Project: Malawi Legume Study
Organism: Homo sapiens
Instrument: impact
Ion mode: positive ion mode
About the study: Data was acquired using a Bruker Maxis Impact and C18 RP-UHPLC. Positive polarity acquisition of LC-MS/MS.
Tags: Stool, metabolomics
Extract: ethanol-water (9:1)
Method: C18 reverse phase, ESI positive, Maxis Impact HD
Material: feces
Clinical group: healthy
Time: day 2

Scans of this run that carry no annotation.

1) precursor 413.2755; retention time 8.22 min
m/z | 109.102 | 127.119 | 131.089 | 139.110 | 140.075 | 171.012 | 174.925 | 175.141 | 198.963 | 204.991 | 276.278 | 278.290 | 286.919 | 301.146 | 302.167 | 323.196 | 352.944 | 357.136 | 369.969 | 393.012 | 395.359 | 411.305 | 411.355 | 413.274
Rel. Int. | 16 | 6 | 5 | 5 | 7 | 4 | 6 | 6 | 7 | 6 | 5 | 4 | 5 | 8 | 8 | 5 | 7 | 6 | 5 | 7 | 5 | 9 | 8 | 100

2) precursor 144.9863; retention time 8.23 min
m/z | 85.043 | 102.076 | 104.040 | 121.969 | 123.968 | 127.048 | 144.984
Rel. Int. | 7 | 7 | 10 | 100 | 11 | 5 | 25

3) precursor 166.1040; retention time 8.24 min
m/z | 83.067 | 84.048 | 124.090 | 125.076 | 149.086 | 166.102
Rel. Int. | 5 | 6 | 83 | 11 | 3 | 100

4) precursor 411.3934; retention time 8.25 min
m/z | 99.119 | 109.104 | 127.115 | 128.117 | 131.009 | 133.078 | 212.037 | 216.930 | 242.851 | 272.972 | 301.149 | 363.005 | 393.382 | 409.219 | 409.266 | 409.342 | 409.775 | 411.393
Rel. Int. | 6 | 100 | 41 | 4 | 4 | 5 | 5 | 6 | 4 | 4 | 6 | 5 | 7 | 11 | 6 | 10 | 4 | 5

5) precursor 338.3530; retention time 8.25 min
m/z | 109.103 | 111.081 | 123.046 | 125.136 | 135.120 | 137.094 | 139.152 | 158.999 | 177.101 | 181.163 | 201.084 | 212.205 | 229.229 | 253.992 | 257.220 | 265.157 | 268.267 | 282.290 | 298.154 | 304.311 | 320.346 | 321.320 | 328.690 | 338.349
Rel. Int. | 13 | 19 | 11 | 31 | 36 | 26 | 10 | 14 | 11 | 16 | 14 | 18 | 20 | 12 | 10 | 14 | 19 | 13 | 19 | 13 | 20 | 11 | 18 | 100

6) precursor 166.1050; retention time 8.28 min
m/z | 107.064 | 124.090 | 125.076 | 125.091 | 148.092 | 166.102
Rel. Int. | 8 | 97 | 5 | 7 | 12 | 100

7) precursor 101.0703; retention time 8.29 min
m/z | 83.088 | 89.003 | 101.073
Rel. Int. | 23 | 11 | 100

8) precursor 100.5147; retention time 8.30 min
m/z | 83.086 | 88.990 | 97.003 | 97.866 | 98.019
Rel. Int. | 100 | 62 | 57 | 38 | 62

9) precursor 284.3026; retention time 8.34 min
m/z | 84.082 | 90.980 | 95.086 | 115.963 | 139.154 | 152.011 | 161.118 | 194.099 | 198.190 | 200.099 | 201.126 | 212.881 | 238.110 | 242.021 | 242.293 | 284.303
Rel. Int. | 7 | 11 | 6 | 5 | 6 | 11 | 11 | 6 | 9 | 8 | 7 | 6 | 6 | 7 | 9 | 100

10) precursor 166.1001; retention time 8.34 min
m/z | 81.041 | 123.091 | 124.089 | 125.086 | 148.094 | 149.076 | 150.071 | 166.103
Rel. Int. | 5 | 6 | 88 | 11 | 14 | 6 | 6 | 100

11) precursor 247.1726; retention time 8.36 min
m/z | 80.951 | 87.980 | 107.969 | 124.090 | 133.109 | 148.079 | 158.087 | 165.119 | 181.064 | 184.895 | 191.129 | 229.120 | 247.175
Rel. Int. | 4 | 4 | 8 | 100 | 5 | 5 | 4 | 8 | 4 | 4 | 4 | 4 | 12

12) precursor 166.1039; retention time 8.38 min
m/z | 124.090 | 125.070 | 125.087 | 148.093 | 166.102
Rel. Int. | 100 | 13 | 5 | 5 | 88

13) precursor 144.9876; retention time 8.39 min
m/z | 85.046 | 87.022 | 104.049 | 121.970 | 131.965 | 144.985
Rel. Int. | 8 | 6 | 22 | 100 | 7 | 51

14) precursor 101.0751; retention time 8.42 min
m/z | 83.089 | 89.079 | 101.074
Rel. Int. | 3 | 4 | 100

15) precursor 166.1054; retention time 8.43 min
m/z | 84.047 | 107.065 | 124.090 | 125.089 | 148.091 | 151.016 | 166.102
Rel. Int. | 3 | 4 | 65 | 8 | 8 | 3 | 100

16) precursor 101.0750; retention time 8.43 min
m/z | 100.116 | 101.072
Rel. Int. | 3 | 100

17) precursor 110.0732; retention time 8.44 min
m/z | 88.006 | 88.108 | 93.048 | 96.012 | 97.011 | 106.018 | 110.074
Rel. Int. | 13 | 26 | 11 | 19 | 8 | 33 | 100

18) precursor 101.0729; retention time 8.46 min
m/z | 83.090 | 101.073
Rel. Int. | 11 | 100

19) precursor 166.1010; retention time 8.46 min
m/z | 81.110 | 124.055 | 124.091 | 125.068 | 125.091 | 148.095 | 166.103
Rel. Int. | 5 | 3 | 81 | 4 | 4 | 7 | 100

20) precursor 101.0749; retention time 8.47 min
m/z | 83.091 | 101.074
Rel. Int. | 4 | 100

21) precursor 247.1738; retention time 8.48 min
m/z | 80.953 | 124.091 | 148.090 | 163.976 | 165.114 | 189.124 | 206.152 | 207.192 | 231.113 | 247.174
Rel. Int. | 5 | 100 | 8 | 5 | 11 | 4 | 6 | 4 | 4 | 23

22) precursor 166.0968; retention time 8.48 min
m/z | 81.042 | 107.062 | 124.091 | 148.090
Rel. Int. | 5 | 8 | 100 | 12

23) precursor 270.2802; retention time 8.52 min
m/z | 122.861 | 148.089 | 158.966 | 168.091 | 190.096 | 197.094 | 201.028 | 205.080 | 210.188 | 211.101 | 226.073 | 230.131 | 270.282
Rel. Int. | 6 | 8 | 7 | 6 | 6 | 7 | 9 | 6 | 6 | 5 | 6 | 9 | 100

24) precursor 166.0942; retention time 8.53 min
m/z | 84.046 | 107.054 | 124.026 | 124.087 | 125.054 | 125.070 | 148.088
Rel. Int. | 6 | 6 | 4 | 100 | 4 | 5 | 4

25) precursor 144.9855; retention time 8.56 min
m/z | 104.047 | 121.967 | 123.967 | 131.963
Rel. Int. | 13 | 100 | 6 | 18

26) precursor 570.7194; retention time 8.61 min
m/z | 109.030 | 164.012 | 176.067 | 180.079 | 186.134 | 193.122 | 203.129 | 203.890 | 225.149 | 233.081 | 251.144 | 252.115 | 267.123 | 267.175 | 273.171 | 293.195 | 305.872 | 345.133 | 346.786 | 389.176 | 423.039 | 424.743 | 436.828 | 447.291 | 563.387 | 567.312 | 568.569 | 570.726
Rel. Int. | 18 | 11 | 10 | 13 | 13 | 15 | 11 | 11 | 12 | 10 | 14 | 12 | 11 | 12 | 10 | 11 | 20 | 11 | 13 | 12 | 11 | 11 | 14 | 14 | 19 | 10 | 22 | 100

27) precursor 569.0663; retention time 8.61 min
m/z | 87.043 | 90.975 | 115.077 | 117.090 | 122.027 | 135.087 | 147.123 | 159.146 | 175.135 | 185.114 | 186.121 | 197.085 | 253.099 | 262.250 | 281.144 | 299.316 | 300.287 | 301.290 | 302.701 | 310.320 | 311.161 | 312.337 | 313.210 | 323.143 | 339.113 | 362.941 | 516.835 | 554.554
Rel. Int. | 100 | 52 | 66 | 90 | 60 | 56 | 76 | 56 | 60 | 80 | 72 | 66 | 52 | 60 | 84 | 52 | 66 | 66 | 64 | 56 | 52 | 68 | 90 | 54 | 66 | 60 | 52 | 68

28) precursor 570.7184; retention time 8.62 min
m/z | 81.031 | 117.092 | 159.150 | 175.141 | 184.899 | 186.124 | 195.970 | 200.121 | 215.142 | 223.139 | 226.954 | 228.818 | 231.093 | 233.179 | 244.168 | 247.831 | 259.036 | 291.219 | 302.713 | 322.219 | 380.765 | 401.735 | 430.913 | 518.330 | 524.363 | 545.963 | 568.568 | 570.722
Rel. Int. | 12 | 18 | 5 | 6 | 4 | 23 | 5 | 6 | 4 | 4 | 5 | 6 | 4 | 6 | 11 | 4 | 5 | 5 | 5 | 6 | 5 | 4 | 5 | 5 | 4 | 4 | 7 | 100

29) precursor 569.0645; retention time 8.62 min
m/z | 81.030 | 117.087 | 139.074 | 174.016 | 184.892 | 185.089 | 186.125 | 200.124 | 200.950 | 211.148 | 233.176 | 247.832 | 282.276 | 283.291 | 298.276 | 300.288 | 300.318 | 302.828 | 331.718 | 391.908 | 414.814 | 425.373 | 446.738 | 500.993 | 567.016 | 567.295 | 567.378 | 567.412
Rel. Int. | 100 | 70 | 39 | 38 | 47 | 38 | 55 | 49 | 47 | 35 | 46 | 80 | 41 | 89 | 39 | 47 | 46 | 61 | 38 | 38 | 55 | 36 | 46 | 46 | 38 | 42 | 58 | 36

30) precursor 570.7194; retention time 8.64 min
m/z | 89.063 | 117.090 | 175.137 | 186.128 | 215.145 | 224.025 | 229.154 | 244.164 | 257.887 | 267.176 | 273.190 | 283.282 | 284.804 | 389.862 | 446.283 | 458.313 | 497.333 | 509.308 | 516.344 | 551.754 | 553.832 | 554.846 | 561.122 | 568.377 | 568.549 | 568.580 | 570.719
Rel. Int. | 5 | 12 | 4 | 9 | 16 | 4 | 5 | 8 | 5 | 4 | 4 | 6 | 6 | 4 | 4 | 4 | 4 | 4 | 4 | 4 | 7 | 6 | 4 | 7 | 4 | 6 | 100
